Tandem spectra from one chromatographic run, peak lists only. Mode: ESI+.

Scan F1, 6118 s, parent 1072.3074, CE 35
  peak_mz      Int.
-------------------
 365.2233       493
 803.6129       696
 955.7458       940
 978.6932       999
 999.3474       535

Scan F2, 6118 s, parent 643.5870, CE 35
  peak_mz      Int.
-------------------
 181.0048        49
 281.0029        76
 287.0133        47
 327.3603        81
 328.2937        31
 372.3658        30
 419.2972        77
 435.3865        29
 446.8424        26
 474.7437        66
 477.7258        58
 482.3522        27
 489.4049        38
 491.3229        27
 498.5770        32
 504.6870       132
 509.5174        52
 523.1878       554
 528.2374       100
 549.0524       101
 559.3625        27
 571.4620        42
 595.4468        48
 608.0744        90
 609.4071        89
 613.3352       174
 626.5643       250
 627.2469       999

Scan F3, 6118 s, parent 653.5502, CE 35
  peak_mz      Int.
-------------------
 200.9714        34
 229.1836        55
 333.1355        51
 382.8000        53
 383.4301       327
 389.2678       119
 401.4072       152
 425.4869        63
 426.1758        92
 443.4383       213
 453.2474        38
 455.6554        43
 459.5209        37
 471.2528        69
 505.3948        33
 523.5662        78
 541.1354        48
 565.3474        35
 586.7011        49
 597.4153        33
 599.6776       260
 607.4676        33
 611.7172        63
 617.4885        35
 625.6402        38
 634.9460       246
 635.6293       999
 636.5812        81

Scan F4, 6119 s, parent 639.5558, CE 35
  peak_mz      Int.
-------------------
 189.0486        38
 204.8822        44
 233.1539        41
 243.1377        41
 258.9326        57
 305.1976       111
 327.2537       109
 345.2299        62
 367.6910        39
 369.2749       259
 371.3001       247
 373.2648        90
 386.7993        39
 389.3245       454
 392.9944        45
 406.9061       239
 425.3241        91
 433.4402        52
 449.5246        68
 453.4847       165
 456.8297        42
 467.0654        59
 541.4836        49
 553.0379        48
 583.3190        58
 592.8016        80
 611.5123       418
 621.5973       999

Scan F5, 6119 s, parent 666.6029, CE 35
  peak_mz      Int.
-------------------
 229.0387       305
 275.9578       204
 317.1995       201
 403.3113       194
 475.5206       214
 521.2023       205
 539.6083       171
 554.8544       213
 558.4647       741
 568.6890       523
 577.1882       317
 582.7272       320
 586.3093       217
 590.6942       289
 592.5080       297
 605.3859       352
 606.3669       221
 609.5398       218
 616.9368       213
 620.8640       999
 630.3259       488
 631.6570       774
 635.4760       464
 637.3768       298
 639.6061       254
 648.3986       989
 649.5876       312
 651.1346       226

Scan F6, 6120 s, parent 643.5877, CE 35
  peak_mz      Int.
-------------------
 207.0177       103
 218.8276       101
 281.3119        65
 287.1362       266
 288.1415       145
 359.0641        97
 360.0350        65
 376.0444        90
 382.2573        77
 391.2812       160
 399.1272        65
 403.1155       212
 419.3852        90
 433.1007       317
 434.1579       559
 454.4765       154
 487.2865       150
 492.0167       362
 495.5466        99
 508.2619       149
 529.3923       167
 545.4109       128
 555.5244       187
 589.3370       120
 597.8511       201
 612.4125       429
 625.3171       999
 626.4213       958

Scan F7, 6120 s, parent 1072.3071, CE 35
  peak_mz      Int.
-------------------
 387.3867       446
 539.3965       333
 603.5723       329
 606.2235       606
 799.0808       999
 805.6656       293
1017.8035       178
1054.0562       319

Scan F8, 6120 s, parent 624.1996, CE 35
  peak_mz      Int.
-------------------
 276.2014        97
 283.3034       223
 349.0942       173
 350.9274        81
 355.0025       143
 365.3547       121
 372.3596        66
 389.9645       186
 432.2705        99
 446.0316       187
 476.4206       154
 477.3389       172
 513.2944       158
 521.5276       576
 523.5634       344
 548.2996       253
 556.1315        86
 560.8331        95
 563.5399       213
 564.6812       195
 567.4818       250
 574.8398       405
 577.0706       253
 578.2643       483
 595.7106       191
 605.5179       999
 606.4632       892
 610.5975       308

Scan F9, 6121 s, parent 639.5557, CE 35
  peak_mz      Int.
-------------------
 203.0800        88
 215.0937       116
 341.1399        65
 357.1417        92
 359.2471        69
 369.2582       117
 370.3377        69
 371.2838       546
 372.3401       160
 373.4256        63
 387.0433        98
 388.7020       200
 389.3809       415
 390.2653       185
 406.7233       223
 453.3901        59
 491.3423        96
 512.5882        63
 558.3422        49
 594.6153        70
 604.5325       173
 605.2155        51
 609.4323        58
 611.6732       365
 612.5051       618
 621.4224       999
 622.6177       594
 623.4769        84

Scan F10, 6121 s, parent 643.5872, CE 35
  peak_mz      Int.
-------------------
 220.0688        92
 248.7397       402
 286.9774        84
 287.9414       154
 356.2910       485
 375.3300       124
 376.3284       175
 393.3820       294
 427.5226       184
 434.1201       253
 457.2211       228
 508.2382        59
 512.9566       444
 515.1421       117
 567.8103       175
 572.8883       353
 583.5969       306
 589.6827       297
 607.5143       625
 614.5770       109
 615.6349       161
 625.2173       358
 626.3367       999
 629.3796        67

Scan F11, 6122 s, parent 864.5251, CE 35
  peak_mz      Int.
-------------------
 264.9255        67
 373.3805        35
 445.1605        24
 477.2920       115
 520.9288        62
 537.7086        39
 549.0939        37
 552.1777        73
 591.4424        52
 592.5158        38
 611.3879        24
 612.8201        41
 639.2831        58
 653.1495        24
 741.5007        20
 743.2427       373
 779.8276        54
 829.3986        25
 832.3245        31
 845.8511       108
 847.2359       999

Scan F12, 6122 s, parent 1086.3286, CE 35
  peak_mz      Int.
-------------------
 325.0304       265
 342.9453       221
 355.2712        82
 357.2739       622
 387.7363       181
 504.8757       154
 726.3086       100
 884.2866       194
 970.8824       950
 996.1410       118
1057.0063       999

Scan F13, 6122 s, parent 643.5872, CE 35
  peak_mz      Int.
-------------------
 194.2114        42
 240.1245        22
 256.8751        23
 298.7732        98
 332.1760        65
 376.2536        24
 377.7036        27
 387.6526        45
 404.3553        25
 410.3401        28
 419.1879        81
 423.9481        31
 435.2490        86
 440.4014        32
 481.2650        86
 523.2236       694
 554.1135        48
 557.1720        39
 574.4290        95
 577.6650        52
 591.3622        70
 606.4614        24
 608.2225        71
 609.2894        73
 613.0983        68
 616.3033        76
 627.1495       999
 627.9752        51

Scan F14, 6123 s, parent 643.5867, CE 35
  peak_mz      Int.
-------------------
 198.8528       180
 250.2883        95
 255.0767       161
 279.1561       322
 288.0664        94
 327.3582       243
 328.0786       133
 376.3885       109
 391.3285       109
 393.0549       135
 429.1353       114
 433.5267       139
 454.2471        86
 481.2971        74
 503.5870        82
 508.4294       543
 509.5646        94
 573.1308       999
 575.1801        86
 576.6320       106
 583.1556        93
 585.3560        95
 594.5358       277
 602.4958       349
 612.5240       103
 615.2481       147
 625.2713       922
 626.4430       812

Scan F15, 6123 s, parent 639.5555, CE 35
  peak_mz      Int.
-------------------
 283.2886        79
 341.1780        38
 359.2768        39
 369.3697       108
 371.4028       569
 372.3414       171
 373.1633        70
 389.2425       429
 390.3608       216
 406.9376       117
 408.0131       113
 425.1368        47
 430.0365        47
 445.3964        38
 453.1672        54
 494.4468        41
 498.7645        39
 548.1129        39
 570.5097        42
 573.2784        77
 591.2264        73
 603.7097        68
 604.4419        57
 611.5101       585
 612.5179       455
 621.3980       686
 622.4913       999
 623.3803       197

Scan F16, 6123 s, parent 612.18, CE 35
  peak_mz      Int.
-------------------
 221.1079        51
 267.1509       174
 268.0791        87
 269.1092        46
 281.0559       113
 282.1230        65
 283.1113        48
 355.0740       858
 356.0934       999
 357.0344       519
 371.1437        38
 372.1052        59
 373.0742        44
 417.1475        36
 485.7955        21
 490.9445        20
 498.4627        26
 562.1880        26
 567.4039        22
 576.8912        37
 577.8559        66
 579.0145        30
 593.6339        55
 595.1981       213

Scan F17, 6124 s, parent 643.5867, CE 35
  peak_mz      Int.
-------------------
 254.2112        28
 276.1560        41
 288.2588        27
 301.3686        85
 313.1526       131
 376.9954        35
 397.8586       140
 412.2001        41
 419.0722       118
 432.9605        39
 436.8415        33
 450.1548        63
 459.3715        33
 512.0066       133
 522.9973       354
 528.5929        71
 535.5121        25
 549.2022        50
 574.3737        38
 591.8322        35
 595.3799        98
 596.9063        63
 609.4891       131
 615.6038        27
 625.6310        32
 626.5696       298
 627.2304       999
 628.5455        27

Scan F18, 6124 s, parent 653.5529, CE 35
  peak_mz      Int.
-------------------
 215.2636        61
 219.0507        53
 232.9415        79
 271.3337        71
 333.2644        67
 341.3673        87
 369.2713        51
 371.3499       104
 383.3009       461
 384.4252        71
 389.2953       179
 401.1245       397
 407.3536        59
 424.9246        54
 429.2145        90
 439.6576       124
 441.4789        71
 487.3769       184
 553.3892       124
 583.1489        74
 587.0601        63
 599.6638       460
 611.4663       400
 618.0540       107
 619.5699       126
 622.3271        87
 635.6487       999
 636.9569       156

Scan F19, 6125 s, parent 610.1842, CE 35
  peak_mz      Int.
-------------------
 221.0962        34
 250.9612        30
 266.9999       135
 281.1145        91
 355.1027       999
 371.1359        36
 415.1236        33
 577.0881        23
 591.5225        71
 592.4924        38

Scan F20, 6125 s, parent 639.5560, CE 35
  peak_mz      Int.
-------------------
 216.9347        84
 223.2654        67
 249.1260       118
 273.1578        81
 278.2352       102
 283.3058       159
 289.1206       116
 312.9999        91
 370.3510        92
 372.1599        93
 373.3156        67
 389.3074       501
 390.2131       240
 407.9055       173
 412.8142        71
 421.0445        63
 540.3657       175
 545.3816        67
 584.5078        60
 591.2409       102
 592.9987       105
 599.2608        81
 605.5944        64
 611.5966       673
 612.4972       539
 621.5501       741
 622.4360       999
 623.5034       181

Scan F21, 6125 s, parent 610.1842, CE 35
  peak_mz      Int.
-------------------
 193.1734        21
 221.0858        46
 222.1608        46
 223.0485        29
 265.2813        31
 267.0791       283
 268.0823        74
 269.0241        93
 281.1631       124
 282.1881        42
 283.3218        29
 287.0936        47
 299.7774        24
 355.1875       999
 356.0905       884
 357.0878       803
 373.0766        69
 417.0935        32
 490.1240        24
 491.0791        31
 578.5685        35
 581.0297        22
 593.5853       131
 594.5457        74
 595.2573       222

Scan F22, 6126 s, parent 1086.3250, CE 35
  peak_mz      Int.
-------------------
 342.1151       718
 355.2824       254
 355.9668       318
 503.4510       707
 566.3923       999
 567.1944       873
 588.4085       250
 602.4451       221
 607.4674       184
 652.8269       358
 656.7352       348
 701.7039       221
 753.5971       394
 804.6351       390
 806.6189       372
 818.2039       469
 834.4900       560
 847.5602       260
 944.3907       634
 965.7452       195
 982.6147       415
1033.8674       228
1035.7159       253
1037.6858       372
1043.8977       217
1050.4789       163
1051.9121       336
1071.7985       253

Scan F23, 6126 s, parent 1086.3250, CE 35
  peak_mz      Int.
-------------------
 350.7150       418
 355.1396       504
 430.1561       799
 505.1745       999
 758.9673       647
 780.7597       193
 805.5850       930
 939.4062       704
 995.8630       710

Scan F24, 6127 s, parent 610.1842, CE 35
  peak_mz      Int.
-------------------
 221.1219        34
 267.1071       161
 281.1314        76
 284.9775        25
 355.0276       999
 371.1872        55
 415.3120        26
 489.1480        29
 591.5514        79
 592.6359        42

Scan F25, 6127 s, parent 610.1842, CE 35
  peak_mz      Int.
-------------------
 221.0076        45
 267.0611       200
 268.2274        80
 269.0587        71
 281.1520        92
 286.9101        69
 299.3679        52
 313.1991        51
 355.0161       999
 356.0687       860
 357.1329       713
 370.9382        92
 372.0556        49
 417.3365        62
 430.3813        84
 471.1921       137
 491.6016        38
 507.7156        42
 544.2378        43
 545.6776        85
 562.5995        37
 577.3403        58
 578.2114        39
 578.8842        54
 581.5397        42
 593.4477        99
 594.6384       149
 595.3798       140

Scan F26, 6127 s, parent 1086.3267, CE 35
  peak_mz      Int.
-------------------
 325.9887       883
 355.4133       846
 366.7592       226
 371.1963       440
 419.0761       999
 429.1772       293
 430.8739       417
 803.5660       380
 815.2968       286
 817.4683       195
 819.6750       412
 821.3884       889
 835.6553       179
 852.7583       127
 899.8889       264
 927.7659       443
 938.3704       658
1034.8984       281
1041.5408       138
1061.1458       280
1069.7421       859
1071.5851       184

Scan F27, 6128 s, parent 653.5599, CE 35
  peak_mz      Int.
-------------------
 223.0664        37
 315.3695        72
 323.1145       103
 343.2537        69
 383.3301       169
 385.2443        94
 389.2750        50
 401.4417       248
 407.3314        83
 419.3366        62
 429.4254        92
 439.4012        82
 457.3077        98
 459.3408        59
 515.8732       215
 525.3694       122
 549.2364        39
 579.0440        50
 583.1918        53
 587.5358       184
 599.5268        61
 600.4472        55
 604.1370       105
 612.2710       111
 622.3784        63
 625.7127       172
 635.4676       999
 636.1618       145

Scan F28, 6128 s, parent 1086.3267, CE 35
  peak_mz      Int.
-------------------
 313.3138       598
 429.2165       910
 548.1731       999
 679.8207       247
 696.1395       268
 805.5048       337
 814.7177       341
 881.2274       845
 934.4807       182
 964.1642       197
 972.1777       480
1068.3945       467
1069.7876       238

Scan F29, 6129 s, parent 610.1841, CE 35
  peak_mz      Int.
-------------------
 221.1413        48
 267.0750       208
 281.1254       101
 355.0660       999
 371.0845        60
 415.1279        22
 489.1214        29
 576.8470        39
 591.6487        61
 592.6677        37

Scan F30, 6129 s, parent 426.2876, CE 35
  peak_mz      Int.
-------------------
 129.9173       126
 167.0048        33
 193.2200        94
 197.2421        42
 229.1380       138
 230.9375        57
 236.1685        36
 258.2195        33
 265.2373       112
 299.0834        42
 300.2662        48
 319.3407        39
 327.3986        69
 332.3071        65
 342.1893        76
 356.3436        73
 365.8594        67
 373.1359        36
 377.0019       133
 379.9870       271
 380.6883       119
 383.1261        81
 390.8156        51
 407.1853        37
 408.2072       999
 409.4811        30

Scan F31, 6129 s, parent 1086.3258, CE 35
  peak_mz      Int.
-------------------
 353.9100       357
 355.3423       212
 371.0067       607
 407.5025       119
 428.9947       762
 445.0221       331
 449.3389       327
 503.0301       304
 510.8056       270
 533.0078       672
 567.4308       285
 636.3051       179
 807.4570       736
 817.7131       428
 914.0264       547
 923.3784       785
 928.5767       430
 960.4468       384
1010.9711       718
1019.7051       349
1024.1221       335
1031.3218       172
1036.6827       943
1055.0834       999
1068.0018       990
1068.9449       601

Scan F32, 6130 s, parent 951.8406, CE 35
  peak_mz      Int.
-------------------
 295.1657        45
 309.2178        39
 313.1565        53
 329.3572       126
 355.3291        37
 417.3889        57
 432.2897        88
 443.5168        46
 520.8085        65
 523.4006        94
 582.2841        37
 609.3401        93
 683.2808        34
 697.8120        52
 727.4774        37
 787.3182       213
 797.7117        46
 831.2271       214
 835.7436        61
 850.0965        89
 894.0479        57
 905.6628        45
 916.4747        79
 924.7057        78
 934.5700       166
 935.3164       999
 936.3218       145
 936.9832       892

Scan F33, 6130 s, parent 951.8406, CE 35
  peak_mz      Int.
-------------------
 395.2602        86
 431.9306       128
 433.3474       300
 442.5031        42
 458.4439        51
 473.2358        68
 489.7048        37
 493.5842       106
 611.7199        96
 693.4282        95
 698.5397       200
 700.1728        75
 700.7985        46
 702.5752        65
 704.6182       123
 705.4104       170
 744.2928        37
 771.4026        79
 785.6783       302
 831.3404       280
 832.5539       172
 877.1269       154
 893.6826        56
 897.3780       253
 935.1487        55
 936.2781       846
 937.9026       999

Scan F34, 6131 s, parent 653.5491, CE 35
  peak_mz      Int.
-------------------
 201.0781        98
 219.1135        45
 247.2979        63
 294.3590        44
 299.3143        40
 316.9619        54
 331.4017        67
 368.3420        45
 369.2953        79
 383.3291       233
 401.3836       286
 405.3839        86
 410.3759        61
 411.9360        73
 425.3130       184
 431.4366        94
 439.3444        62
 453.3380        83
 470.7887        49
 490.9004        67
 513.4003        49
 515.3356        56
 529.3185        60
 585.9354        61
 599.5284       230
 619.8493        52
 634.9886        75
 635.7084       999

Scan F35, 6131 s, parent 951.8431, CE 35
  peak_mz      Int.
-------------------
 373.2977       107
 415.0081       301
 477.2883       437
 787.6111       218
 933.9468        69
 935.7756       778
 936.9019       999

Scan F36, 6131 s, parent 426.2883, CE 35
  peak_mz      Int.
-------------------
 182.0559        86
 188.8951        46
 235.2016       126
 254.8446       100
 260.1641       227
 287.3585        66
 313.1827       381
 317.2475       244
 323.3943       101
 356.0939       157
 357.3234       107
 373.0591       166
 377.2268       399
 389.6935        65
 407.8753       999

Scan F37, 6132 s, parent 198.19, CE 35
  peak_mz      Int.
-------------------
  67.0336       117
  68.9753       363
  70.9430        66
  71.9675        85
  78.8970       299
  80.9833       318
  81.9174        70
  82.9697       999
  86.0278       131
  92.9206       387
  94.9911       336
  98.0618        79
  98.9591        65
  99.9755       210
 107.0471       429
 108.8643       251
 111.0764       318
 113.9984       343
 121.1042       540
 122.9058       265
 125.0618       289
 128.0819       466
 134.9628       138
 140.1136       140
 142.0682        74
 155.9922       159
 170.0436        88
 181.0892       354

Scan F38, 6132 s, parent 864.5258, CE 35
  peak_mz      Int.
-------------------
 267.1024        59
 281.1819        28
 329.1886        71
 353.2965        32
 373.1693        35
 387.2874        24
 431.2414        33
 447.1219        48
 477.4004        55
 523.1792        74
 536.4933        30
 551.5672        58
 552.6964        31
 622.2390        53
 639.2100       168
 655.3301        49
 673.3201        32
 699.3193       132
 723.9454        33
 731.5214        26
 741.4771        59
 743.3755       311
 759.4655        25
 803.3481       157
 814.5934        27
 827.8573        40
 833.5639        64
 847.3264       999

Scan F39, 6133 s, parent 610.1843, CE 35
  peak_mz      Int.
-------------------
 193.1207        26
 221.1505        53
 222.1959        69
 259.7316        26
 266.9834       420
 272.8778        67
 281.1194       199
 327.1043        29
 355.1565       999
 356.1426       448
 372.1308       116
 372.8672        91
 421.8685       156
 492.6884        27
 574.7153        38
 579.1172        45
 583.5682        20
 592.4572        43
 593.3318        28

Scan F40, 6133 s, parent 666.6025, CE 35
  peak_mz      Int.
-------------------
 195.1119        59
 267.2870        47
 312.3057        59
 327.3918       118
 357.2710       117
 373.3744        90
 389.1540        71
 394.1161        46
 403.4697        69
 415.2318        98
 436.2122        45
 457.5087        97
 467.4189        50
 469.5726        59
 503.5598        55
 505.6502       112
 539.5807        60
 541.0958       134
 575.8391       153
 579.7219        69
 611.3254        66
 618.5627        57
 621.3701       104
 632.0824       122
 639.7648        62
 648.7504       164
 649.5468       999
 650.5176       145

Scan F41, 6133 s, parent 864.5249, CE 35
  peak_mz      Int.
-------------------
 268.9778        41
 353.0319        25
 373.0680        36
 419.2902        48
 428.8533        33
 431.2386        24
 477.2683        97
 549.3324        39
 551.9169        26
 570.2924        24
 608.2043        24
 637.0655        38
 639.1984        60
 654.3060        25
 655.0989        25
 666.6665        50
 699.1497        42
 703.8212        27
 737.9070        36
 741.2952        36
 743.2319       463
 759.2305        43
 791.0805        39
 803.3229        33
 811.4031        37
 833.6019        24
 846.7897       297
 847.4154       999

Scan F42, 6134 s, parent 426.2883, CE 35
  peak_mz      Int.
-------------------
 162.9351        95
 245.0995       348
 283.9644       311
 332.3538       183
 339.0259       120
 380.4328       192
 407.7519       307
 408.6528       999

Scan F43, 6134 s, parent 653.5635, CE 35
  peak_mz      Int.
-------------------
 187.1591       111
 201.2128       130
 215.0791        38
 265.2536        81
 272.2158        24
 282.9563        61
 369.3918        27
 383.1918       104
 384.2773        53
 385.1446        24
 388.9375        65
 415.5028       139
 425.3828       134
 443.1863        33
 541.2956        87
 543.5457        58
 585.6307        25
 599.4755       117
 607.6564        27
 617.3022       135
 625.7805        29
 635.5168       999
 636.8983        57

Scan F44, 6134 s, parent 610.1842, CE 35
  peak_mz      Int.
-------------------
 221.1394        93
 250.7988        38
 267.0228       178
 268.1074        56
 281.0509        78
 282.1468        33
 355.0514       999
 356.1021       746
 370.7145        38
 371.9856        64
 489.9644        53
 576.7970        31
 577.9567        37
 592.5854        82
 593.6664        35

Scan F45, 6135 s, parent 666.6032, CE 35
  peak_mz      Int.
-------------------
 279.3355       129
 281.3160       177
 311.3391       305
 327.3694       139
 354.3881       100
 368.3644       223
 385.2910       127
 389.1111       121
 397.2067       167
 399.2208       333
 425.7264       139
 453.4209       126
 457.3881       226
 465.4965       103
 469.5573       255
 511.8734       132
 575.8358       105
 600.2521       233
 607.3039       226
 618.8298       343
 621.4444       153
 622.4884       167
 623.5530       270
 627.4280       119
 649.5328       999
 650.4233       213
 651.2656       328
 661.3820       114

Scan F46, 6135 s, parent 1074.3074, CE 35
  peak_mz      Int.
-------------------
 429.7774       369
 744.1318       150
 957.1738       339
1057.8828       999
1068.6124       412

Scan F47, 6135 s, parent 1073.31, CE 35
  peak_mz      Int.
-------------------
 721.5343       258
 902.6267       601
 911.7781       213
1021.4180       188
1054.9713       313
1056.1143       999

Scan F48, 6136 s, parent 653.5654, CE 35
  peak_mz      Int.
-------------------
 284.2733       106
 315.2262       117
 319.1610       145
 323.2081       134
 357.0851       127
 369.4554       256
 381.7941       212
 383.1271       200
 389.1974       318
 401.2266       139
 423.4760       148
 425.3203       127
 443.4459       208
 465.4891        81
 493.3085       164
 523.5529       157
 533.2171       153
 537.3735       186
 541.1159        98
 582.9044       509
 591.4196       102
 599.6464       525
 611.3515       123
 612.8727       136
 615.3600       113
 625.7066       136
 635.4514       999
 637.2797       119

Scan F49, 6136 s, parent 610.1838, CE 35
  peak_mz      Int.
-------------------
 221.1333        57
 267.0056       155
 268.0502        75
 281.1845        64
 282.0519        45
 284.8126        40
 355.0809       999
 356.1233       506
 371.0099        49
 372.1215        35
 489.4076        23
 577.7236        23
 592.5663        49

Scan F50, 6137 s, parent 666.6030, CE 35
  peak_mz      Int.
-------------------
 307.1761        77
 337.3177       121
 342.9548        79
 389.2990       123
 401.4196        71
 415.3716       175
 433.2755       100
 443.3555       103
 469.6689       341
 529.8625       102
 543.6724       106
 557.3422        53
 565.0435       189
 578.3479        90
 580.9145       173
 590.2850       111
 597.3403        74
 611.7740       245
 618.7363        60
 622.7850        53
 626.6805       145
 631.1734        69
 631.7808        97
 636.6219       165
 649.1465       999
 649.7629        78
 650.8141       150

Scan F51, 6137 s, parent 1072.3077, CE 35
  peak_mz      Int.
-------------------
 507.2833       267
 599.9773       524
 633.9379       565
 751.2582       290
 791.2719       579
 955.6051       699
1007.0104       829
1053.8158       572
1056.8579       999

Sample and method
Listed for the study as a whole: food metagenome, blank sample
Mass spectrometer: LTQ-FT (Thermo Fisher Scientific)
Sample: organism: food metagenome; food: Honey
Data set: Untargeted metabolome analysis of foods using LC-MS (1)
